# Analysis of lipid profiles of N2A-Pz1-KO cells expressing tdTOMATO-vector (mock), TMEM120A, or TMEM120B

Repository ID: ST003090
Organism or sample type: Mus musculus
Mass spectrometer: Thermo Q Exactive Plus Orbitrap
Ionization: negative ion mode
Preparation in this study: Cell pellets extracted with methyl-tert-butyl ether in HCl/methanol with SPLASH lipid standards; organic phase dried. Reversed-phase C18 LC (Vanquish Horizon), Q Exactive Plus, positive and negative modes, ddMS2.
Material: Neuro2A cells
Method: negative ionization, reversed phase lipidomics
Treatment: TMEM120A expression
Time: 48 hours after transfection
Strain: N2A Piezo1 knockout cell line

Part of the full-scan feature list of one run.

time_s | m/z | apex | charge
688 | 417.3219 | 2.2e6 | 1
688 | 255.1018 | 5.9e5 | -
688 | 365.2362 | 4.6e5 | -
688 | 417.3029 | 3.9e5 | 1
688 | 351.2205 | 2.4e6 | -
688 | 360.2608 | 2.2e6 | -
688 | 501.2418 | 7.0e5 | -
691 | 401.3383 | 8.9e5 | -
692 | 203.0326 | 7.4e5 | -
693 | 293.2485 | 3.9e5 | -
693 | 415.3539 | 6.5e5 | -
693 | 641.4736 | 3.4e5 | 1
694 | 305.2484 | 7.4e6 | 1
694 | 537.4882 | 1.2e6 | 1
694 | 559.4706 | 6.7e5 | 1
694 | 289.2956 | 6.7e5 | -
694 | 560.3720 | 3.7e5 | 1
695 | 411.2729 | 4.6e5 | -
695 | 288.2923 | 2.9e6 | -
695 | 527.2573 | 4.1e5 | -
695 | 387.2515 | 3.8e5 | -
696 | 281.2485 | 1.1e8 | 1
696 | 445.2545 | 1.2e6 | -
696 | 345.2615 | 4.9e5 | -
696 | 341.2695 | 3.9e5 | -
696 | 364.2547 | 1.4e6 | -
696 | 297.2796 | 6.4e5 | -
696 | 585.4861 | 5.9e5 | 1
698 | 363.2514 | 6.2e6 | -
698 | 386.2765 | 1.8e6 | 1
698 | 377.2362 | 1.4e6 | 1
698 | 563.5043 | 1.2e6 | 1
698 | 342.2693 | 8.1e5 | -
698 | 429.3695 | 4.1e5 | 1
698 | 443.3376 | 3.2e5 | 1
699 | 387.2729 | 3.5e6 | 1
699 | 343.2658 | 3.3e6 | 1
699 | 834.3047 | 4.3e5 | 1
699 | 223.0200 | 6.2e5 | -
700 | 477.3794 | 3.7e6 | 1
700 | 203.0325 | 7.6e5 | -
704 | 331.2641 | 2.4e6 | 1
705 | 608.3928 | 5.6e5 | 1
709 | 794.5209 | 1.4e6 | 1
709 | 269.2486 | 3.6e6 | 1
714 | 706.9008 | 3.8e5 | 2
716 | 389.2672 | 4.2e5 | 1
717 | 307.2642 | 5.5e6 | 1
717 | 820.5363 | 5.4e5 | 1
720 | 1151.7083 | 9.2e5 | 1
720 | 227.0540 | 3.2e5 | -
721 | 295.2641 | 1.1e6 | -
721 | 719.4877 | 3.8e5 | -
726 | 305.0230 | 6.7e5 | -
728 | 223.0200 | 8.2e5 | -
729 | 203.0326 | 1.1e6 | -
730 | 311.2954 | 5.2e5 | 1
730 | 538.4107 | 4.7e5 | 1
731 | 562.3877 | 3.9e5 | 1
732 | 333.2796 | 9.2e5 | 1
732 | 389.2953 | 5.0e5 | -
732 | 351.2514 | 3.5e5 | -
733 | 745.5028 | 1.3e6 | -
733 | 283.4159 | 8.8e5 | -
733 | 380.2557 | 7.0e5 | -
733 | 218.0311 | 5.7e5 | -
733 | 529.2729 | 5.6e5 | 1
733 | 567.5355 | 9.7e6 | -
733 | 569.5422 | 8.8e5 | 1
733 | 345.2879 | 5.2e5 | -
734 | 589.5172 | 3.1e6 | 1
734 | 388.2921 | 2.3e6 | -
734 | 323.2952 | 9.9e5 | -
734 | 319.2407 | 6.8e5 | -
734 | 448.2734 | 5.5e5 | -
734 | 381.2410 | 4.9e5 | -
734 | 753.5261 | 4.0e5 | -
734 | 539.5039 | 3.8e5 | 1
734 | 423.2589 | 3.7e5 | -
734 | 808.5053 | 3.3e5 | 1
734 | 671.5201 | 1.2e6 | 1
734 | 832.2890 | 7.5e5 | -
734 | 746.5061 | 6.6e5 | -
734 | 468.3690 | 3.5e5 | -
735 | 283.2641 | 3.8e8 | 1
735 | 345.2814 | 1.1e7 | 1
735 | 389.2885 | 4.9e6 | 1
735 | 379.2518 | 4.0e6 | -
735 | 568.5389 | 3.9e6 | -
735 | 343.2851 | 1.9e6 | -
735 | 403.3041 | 3.7e5 | -
735 | 365.2670 | 1.9e7 | 1
735 | 344.2848 | 2.7e6 | -
735 | 447.2701 | 2.4e6 | -
735 | 819.5194 | 1.2e6 | -
735 | 909.5371 | 7.4e5 | 1
735 | 393.2674 | 6.7e5 | 1
735 | 329.2695 | 5.2e5 | 1
735 | 361.2764 | 3.5e5 | -
735 | 591.5238 | 3.2e5 | -
736 | 325.3109 | 2.1e6 | 1
737 | 283.1110 | 5.8e5 | -
737 | 368.2415 | 3.7e5 | -
737 | 933.5363 | 5.6e5 | -
737 | 431.3359 | 3.4e5 | -
738 | 807.5043 | 9.2e5 | -
738 | 427.2827 | 3.8e5 | -
739 | 820.5225 | 5.2e5 | -
739 | 593.5509 | 4.0e5 | 1
740 | 719.4875 | 8.4e5 | 1
741 | 881.5212 | 3.8e5 | -
742 | 834.5233 | 1.3e6 | 1
742 | 732.4826 | 8.7e5 | 1
744 | 309.2797 | 1.7e7 | 1
744 | 833.5196 | 2.7e6 | -
744 | 391.2827 | 9.1e5 | 1
744 | 771.5202 | 6.5e5 | -
744 | 371.2972 | 5.9e5 | -
744 | 857.5216 | 2.4e6 | 1
745 | 822.5524 | 6.1e5 | 1
745 | 415.3042 | 5.4e5 | -
748 | 828.5637 | 1.0e6 | 1
748 | 758.5000 | 6.7e5 | -
748 | 619.4345 | 1.1e6 | 1
748 | 459.3265 | 9.2e5 | 1
748 | 907.5366 | 4.0e5 | 1
749 | 339.3265 | 4.6e5 | 1
751 | 883.5369 | 7.5e6 | 1
751 | 733.5509 | 9.5e5 | -
751 | 965.5411 | 7.2e5 | 1
752 | 748.5241 | 1.0e6 | 1
752 | 497.3400 | 3.4e5 | 1
752 | 734.5543 | 3.9e5 | 1
752 | 753.5440 | 3.5e5 | 1
754 | 740.5468 | 3.0e6 | 1
755 | 664.4191 | 3.5e5 | 1
756 | 335.2954 | 1.3e6 | 1
756 | 297.2797 | 8.8e5 | 1
756 | 736.5140 | 5.1e6 | 1
756 | 809.5198 | 6.8e5 | -
756 | 818.5180 | 6.5e5 | -
757 | 666.4711 | 7.3e5 | 1
757 | 911.5527 | 6.8e5 | 1
757 | 855.5403 | 5.4e5 | 1
757 | 773.5358 | 7.8e6 | 1
757 | 645.4499 | 5.4e5 | 1
760 | 859.5375 | 1.9e6 | -
760 | 843.5427 | 4.8e5 | 1
760 | 759.5682 | 1.8e6 | -
761 | 860.5410 | 1.0e6 | -
761 | 917.5391 | 6.3e5 | 1
761 | 227.0540 | 4.5e5 | -
762 | 835.5352 | 7.3e6 | 1
762 | 760.5715 | 8.1e5 | 1
762 | 721.5033 | 5.0e5 | 1
763 | 564.4033 | 3.2e5 | 1
764 | 784.5162 | 4.1e5 | 1
764 | 869.5578 | 9.6e5 | 1
766 | 762.5319 | 4.7e6 | 1
766 | 844.5340 | 4.6e5 | -
766 | 829.5228 | 3.9e5 | 1
767 | 747.5186 | 6.4e6 | 1
767 | 864.5626 | 9.8e5 | 1
767 | 799.5513 | 6.3e5 | -
767 | 783.5007 | 3.6e5 | -
768 | 943.5570 | 1.3e6 | 1
768 | 666.5090 | 4.2e5 | 1
769 | 861.5529 | 2.3e7 | 1
769 | 760.5157 | 7.7e6 | 1
769 | 909.5519 | 1.2e6 | 1
769 | 747.5657 | 8.3e5 | 1
769 | 782.4974 | 7.9e5 | -
769 | 749.5254 | 6.3e5 | -
769 | 800.5552 | 3.5e5 | 1
771 | 519.3475 | 4.4e5 | -
771 | 967.5565 | 1.8e6 | 1
771 | 750.5296 | 3.7e5 | 1
771 | 834.3049 | 3.4e5 | 1
772 | 885.5523 | 3.3e7 | 1
772 | 265.1478 | 9.0e5 | -
774 | 857.5181 | 3.1e5 | -
775 | 566.4425 | 3.5e5 | -
776 | 834.5303 | 5.1e6 | -
776 | 873.5528 | 5.8e5 | 1
776 | 393.2984 | 3.4e5 | -
776 | 373.3129 | 6.0e5 | 1
776 | 849.5529 | 4.9e5 | -
777 | 311.2954 | 1.2e7 | 1
777 | 821.5561 | 5.4e5 | -
777 | 856.5146 | 5.2e5 | -
777 | 808.5144 | 4.4e5 | -
777 | 786.5310 | 4.2e6 | 1
777 | 810.5308 | 2.1e6 | 1
777 | 911.5678 | 2.0e6 | 1
777 | 776.5558 | 9.6e5 | -
777 | 353.3422 | 6.0e5 | -
777 | 790.5531 | 3.6e5 | -
777 | 417.3200 | 3.4e5 | 1
778 | 647.4655 | 3.0e6 | 1
779 | 692.4521 | 4.0e5 | -
780 | 858.5305 | 3.5e5 | -
781 | 365.3423 | 7.1e5 | -
782 | 836.5485 | 4.2e6 | -
782 | 848.5772 | 3.2e5 | -
782 | 367.3579 | 1.8e6 | 1
783 | 801.5669 | 1.6e6 | -
783 | 843.5880 | 1.4e6 | 1
783 | 746.5347 | 6.2e5 | 1
784 | 337.3110 | 4.2e6 | 1
784 | 837.5523 | 3.1e6 | -
784 | 673.4828 | 1.4e6 | 1
784 | 806.5570 | 5.0e5 | -
784 | 737.5377 | 3.6e5 | 1
784 | 761.5839 | 1.9e7 | 1
784 | 867.5828 | 1.0e6 | 1
784 | 847.5742 | 6.0e5 | -
784 | 708.4467 | 5.5e5 | -
785 | 871.5734 | 1.6e6 | 1
785 | 664.4190 | 8.5e5 | 1
785 | 969.5721 | 5.2e5 | -
786 | 887.5677 | 1.5e7 | 1
786 | 866.5793 | 2.5e6 | -
786 | 875.5683 | 1.0e6 | 1
787 | 846.5510 | 1.2e6 | 1
787 | 749.5369 | 6.0e5 | -
788 | 826.5615 | 3.8e5 | 1
788 | 863.5684 | 2.0e7 | 1
788 | 764.5470 | 1.9e7 | 1
788 | 945.5726 | 5.7e5 | 1
789 | 824.6035 | 1.3e6 | 1
789 | 699.4981 | 7.0e5 | 1
790 | 812.5466 | 1.8e6 | 1
790 | 796.6550 | 1.4e6 | 1
790 | 913.5832 | 1.3e6 | 1
790 | 363.3266 | 5.8e5 | 1
790 | 893.5976 | 4.2e5 | -
792 | 758.5815 | 7.2e5 | 1
792 | 787.5992 | 5.4e5 | -
792 | 788.5468 | 2.0e7 | 1
792 | 775.5518 | 4.0e6 | 1
792 | 381.3736 | 5.6e5 | -
792 | 723.4979 | 4.4e5 | -
792 | 767.5217 | 3.7e5 | -
794 | 568.4945 | 1.1e6 | 1
794 | 736.4929 | 5.6e5 | 1
794 | 325.3110 | 3.8e5 | 1
794 | 571.4690 | 3.4e5 | -
794 | 839.5673 | 1.0e6 | 1
796 | 873.5695 | 8.7e5 | -
797 | 838.5641 | 2.0e6 | -
798 | 790.5618 | 4.1e7 | 1
798 | 872.5657 | 1.8e6 | -
798 | 766.5186 | 4.5e5 | -
798 | 889.5835 | 1.1e7 | 1
798 | 850.6211 | 6.7e5 | -
799 | 203.0325 | 4.5e5 | -
799 | 793.5366 | 4.7e5 | -
799 | 862.3375 | 4.5e5 | -
800 | 851.6245 | 3.8e5 | -
801 | 852.2958 | 7.4e5 | 1
801 | 852.5792 | 6.1e5 | -
801 | 790.2792 | 1.1e7 | 1
802 | 766.2350 | 1.3e6 | 1
802 | 761.9571 | 3.4e5 | 2
802 | 778.5629 | 8.6e5 | 1
803 | 594.5099 | 1.6e6 | 1
803 | 816.5773 | 2.0e7 | 1
803 | 852.6005 | 5.3e5 | -
804 | 898.5811 | 9.6e5 | 1
804 | 675.4984 | 1.2e6 | -
807 | 750.5680 | 3.5e6 | 1
807 | 814.5619 | 2.6e6 | 1
807 | 689.4969 | 1.2e6 | 1
807 | 597.4844 | 8.6e5 | 1
807 | 849.5894 | 8.0e5 | -
807 | 776.5536 | 4.4e5 | -
807 | 811.6214 | 6.3e6 | 1
807 | 763.5138 | 1.3e6 | 1
807 | 802.5612 | 9.9e5 | 1
807 | 915.5991 | 8.1e5 | 1
807 | 570.4657 | 5.8e5 | -
807 | 585.4845 | 5.0e5 | 1
807 | 793.2533 | 4.6e5 | -
807 | 810.6152 | 4.0e5 | -
808 | 840.5795 | 3.5e6 | 1
808 | 582.5101 | 6.7e5 | 1
808 | 676.5020 | 5.8e5 | -
808 | 688.4934 | 2.7e6 | -
808 | 536.3562 | 4.6e5 | -
808 | 878.5929 | 3.3e5 | 1
808 | 725.5135 | 3.3e5 | -
809 | 866.5950 | 3.0e6 | 1
809 | 311.1685 | 9.0e5 | -
809 | 850.5931 | 3.9e5 | -
810 | 738.5085 | 7.2e6 | 1
810 | 714.5088 | 6.9e6 | 1
810 | 804.5777 | 3.2e6 | 1
810 | 762.5103 | 2.9e6 | -
810 | 891.5991 | 2.6e6 | -
810 | 774.5678 | 1.8e6 | 1
810 | 701.5138 | 1.5e6 | 1
810 | 860.3583 | 1.5e6 | 1
810 | 489.3753 | 7.9e5 | 1
810 | 465.3310 | 6.4e5 | 1
810 | 501.4157 | 5.2e5 | -
810 | 852.2726 | 4.9e5 | 1
810 | 339.1997 | 4.9e5 | -
810 | 558.4658 | 3.5e5 | 1
810 | 297.1528 | 3.4e5 | -
810 | 203.0326 | 9.6e5 | -
810 | 813.6280 | 8.5e5 | 1
810 | 875.6047 | 5.3e5 | 1
811 | 788.5262 | 3.3e6 | 1
811 | 718.3156 | 2.4e6 | 1
811 | 892.6038 | 1.3e6 | -
811 | 894.6102 | 1.2e6 | 1
811 | 325.1841 | 7.4e5 | -
811 | 722.5138 | 5.6e5 | -
811 | 692.4520 | 4.9e5 | 1
811 | 798.5672 | 4.7e5 | -
811 | 828.5772 | 3.8e5 | -
812 | 792.5358 | 3.5e5 | -
813 | 339.3266 | 4.5e6 | 1
813 | 789.6148 | 2.9e6 | 1
813 | 776.5835 | 8.4e6 | 1
813 | 842.5951 | 4.6e6 | 1
813 | 766.5322 | 1.2e6 | 1
813 | 709.5528 | 7.9e5 | 1
813 | 803.5824 | 3.6e5 | -
814 | 858.5876 | 3.8e5 | -
814 | 917.6148 | 7.3e5 | 1
815 | 830.5928 | 1.5e6 | 1
815 | 866.2293 | 8.3e5 | -
815 | 893.2477 | 5.6e5 | -
815 | 555.5106 | 3.4e5 | -
815 | 874.5818 | 8.2e5 | 1
815 | 854.5952 | 4.2e5 | 1
816 | 792.5780 | 2.0e7 | 1
816 | 852.6366 | 5.3e6 | 1
816 | 890.2732 | 5.0e6 | 1
816 | 365.3423 | 4.6e6 | 1
816 | 395.3892 | 6.3e5 | 1
816 | 1173.7623 | 3.5e5 | 1
816 | 727.5290 | 3.3e5 | -
817 | 762.9648 | 6.1e5 | 2
819 | 599.5000 | 1.7e6 | 1
819 | 794.5499 | 5.2e5 | -
819 | 822.6040 | 3.5e5 | -
820 | 802.5988 | 2.2e6 | 1
820 | 900.5970 | 1.7e6 | 1
820 | 572.4813 | 1.5e6 | 1
821 | 880.6100 | 6.4e5 | 1
821 | 818.5927 | 7.0e7 | 1
822 | 821.5680 | 5.3e5 | -
822 | 658.5412 | 5.2e5 | 1
822 | 827.6009 | 4.3e5 | -
822 | 815.6304 | 3.6e5 | -
822 | 409.4048 | 2.0e6 | 1
822 | 878.6518 | 1.6e6 | 1
822 | 407.3892 | 1.1e6 | 1
823 | 596.5255 | 1.7e7 | 1
823 | 764.5260 | 9.9e6 | 1
824 | 674.5143 | 2.5e6 | 1
824 | 728.5237 | 8.2e5 | 1
824 | 634.4088 | 3.3e5 | 1
824 | 880.3264 | 8.5e6 | 1
824 | 821.2837 | 5.3e6 | -
824 | 690.5091 | 1.2e6 | 1
824 | 1014.5299 | 6.9e5 | 1
824 | 1042.5604 | 5.4e5 | -
825 | 818.3099 | 2.4e8 | 1
825 | 795.2693 | 8.4e6 | -
825 | 740.5241 | 6.4e6 | 1
825 | 725.5326 | 4.6e6 | -
825 | 748.5311 | 3.2e6 | 1
825 | 797.2659 | 2.8e6 | -
825 | 312.2907 | 2.0e6 | -
825 | 804.2948 | 1.5e6 | -
825 | 1175.7777 | 9.1e5 | 1
825 | 752.5257 | 7.9e5 | 1
825 | 852.6153 | 6.2e5 | -
825 | 744.5560 | 3.2e5 | 1
825 | 826.5975 | 8.0e5 | -
826 | 536.5043 | 5.0e5 | -
826 | 716.5243 | 4.0e7 | 1
826 | 794.2658 | 2.8e7 | -
826 | 724.5292 | 1.0e7 | -
826 | 700.5296 | 3.8e6 | 1
826 | 726.5349 | 1.1e6 | -
826 | 250.1447 | 7.2e5 | -
826 | 805.2991 | 5.2e5 | -
826 | 313.2940 | 5.0e5 | -
826 | 1043.5639 | 4.0e5 | -
826 | 893.6137 | 4.0e5 | -
826 | 698.2697 | 3.2e5 | -
827 | 774.5463 | 8.2e5 | -
827 | 227.2016 | 3.5e5 | -
827 | 844.6102 | 3.1e7 | 1
827 | 778.5419 | 3.7e5 | 1
828 | 353.3422 | 1.3e6 | 1
